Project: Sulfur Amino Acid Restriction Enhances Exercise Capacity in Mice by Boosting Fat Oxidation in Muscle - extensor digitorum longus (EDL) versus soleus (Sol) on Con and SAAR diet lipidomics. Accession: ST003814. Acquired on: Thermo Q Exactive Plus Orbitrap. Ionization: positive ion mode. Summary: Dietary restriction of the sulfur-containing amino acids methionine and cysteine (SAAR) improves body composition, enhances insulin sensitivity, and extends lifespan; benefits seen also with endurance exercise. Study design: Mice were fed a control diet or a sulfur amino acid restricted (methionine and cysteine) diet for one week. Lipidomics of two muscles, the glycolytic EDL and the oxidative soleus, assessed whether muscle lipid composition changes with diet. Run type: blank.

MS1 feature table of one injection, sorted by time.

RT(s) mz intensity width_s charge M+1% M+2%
637 473.430 6.4e4 10 - - -
637 519.138 5.9e4 7 - - -
637 371.100 5.5e4 14 - - -
637 446.274 4.0e4 10 - - -
637 568.529 3.4e4 11 - - -
637 478.301 3.1e4 13 - - -
637 464.284 2.8e4 11 - - -
639 796.784 1.4e5 11 1 60 -
639 436.399 1.4e5 10 - - -
639 767.733 8.4e4 9 - - -
639 688.498 7.6e4 10 - - -
639 419.372 6.5e4 9 - - -
639 659.480 5.2e4 76 - - -
639 363.252 5.1e4 17 - - -
639 549.415 4.8e4 22 - - -
639 416.263 3.7e4 52 - - -
639 766.530 3.3e4 16 - - -
639 272.294 3.2e4 17 - - -
640 399.325 7.8e4 11 - - -
640 306.276 6.5e4 9 - - -
640 810.801 5.6e4 11 - - -
640 476.321 4.6e4 26 - - -
640 309.130 4.2e4 86 - - -
640 523.471 4.2e4 10 - - -
640 710.024 3.5e4 17 - - -
641 334.309 1.6e5 20 - - -
641 445.119 9.8e4 11 - - -
641 540.498 8.9e4 20 - - -
641 522.203 7.1e4 9 - - -
641 305.156 6.3e4 246 - - -
641 439.229 3.9e4 19 - - -
641 545.453 3.5e4 16 - - -
641 599.940 2.9e4 11 - - -
643 400.377 6.9e4 10 - - -
643 693.455 5.5e4 10 - - -
643 281.247 5.2e4 51 - - -
643 280.263 4.3e4 17 - - -
643 488.357 4.2e4 19 - - -
643 518.332 4.0e4 20 - - -
643 388.268 3.3e4 22 - - -
644 473.281 9.3e4 10 - - -
644 846.762 8.2e4 10 1 65 -
644 825.718 7.1e4 9 - - -
644 477.466 5.1e4 10 - - -
644 400.320 4.4e4 30 - - -
644 593.441 4.3e4 26 - - -
644 767.605 4.0e4 11 - - -
644 356.291 3.7e4 17 - - -
644 659.982 3.6e4 10 - - -
646 701.019 5.3e4 17 - - -
646 371.326 4.7e4 97 - - -
646 571.428 4.7e4 29 - - -
646 376.232 3.9e4 31 - - -
646 495.271 3.1e4 11 - - -
646 369.187 3.0e4 10 - - -
647 399.357 3.9e4 27 - - -
647 399.198 3.8e4 31 - - -
647 416.372 3.2e4 7 - - -
649 532.347 4.3e4 23 - - -
649 532.384 3.5e4 17 - - -
649 500.430 3.4e4 10 - - -
650 366.108 6.2e4 99 - - -
650 446.310 4.6e4 46 - - -
650 798.707 4.4e4 14 - - -
650 715.596 2.7e4 10 - - -
651 354.336 3.8e4 9 - - -
651 602.353 3.8e4 29 - - -
651 786.743 3.6e4 10 - - -
651 682.596 3.2e4 7 - - -
653 375.346 6.1e4 10 - - -
653 392.372 4.6e4 9 - - -
653 251.200 4.2e4 19 - - -
653 386.231 4.1e4 19 - - -
653 419.235 3.9e4 9 - - -
653 848.629 3.5e4 6 - - -
654 293.283 1.2e5 11 - - -
654 323.145 5.5e4 100 - - -
654 708.378 5.1e4 41 - - -
654 460.326 3.6e4 19 - - -
654 518.368 3.6e4 30 - - -
654 327.140 3.6e4 29 - - -
654 253.140 3.4e4 24 - - -
654 504.352 3.2e4 14 - - -
654 367.172 2.9e4 11 - - -
656 739.594 1.5e5 103 - - -
656 423.177 7.8e4 50 - - -
656 339.140 6.2e4 73 - - -
656 283.114 6.1e4 71 - - -
656 344.315 5.8e4 182 - - -
656 295.151 4.6e4 20 - - -
656 964.712 4.5e4 76 - - -
656 379.130 4.4e4 49 - - -
656 304.260 4.3e4 34 - - -
656 355.172 4.2e4 16 - - -
656 339.325 4.0e4 14 - - -
656 527.434 4.0e4 39 - - -
656 434.274 3.7e4 52 - - -
656 397.182 3.6e4 40 - - -
656 418.243 3.5e4 17 - - -
656 290.296 3.4e4 32 - - -
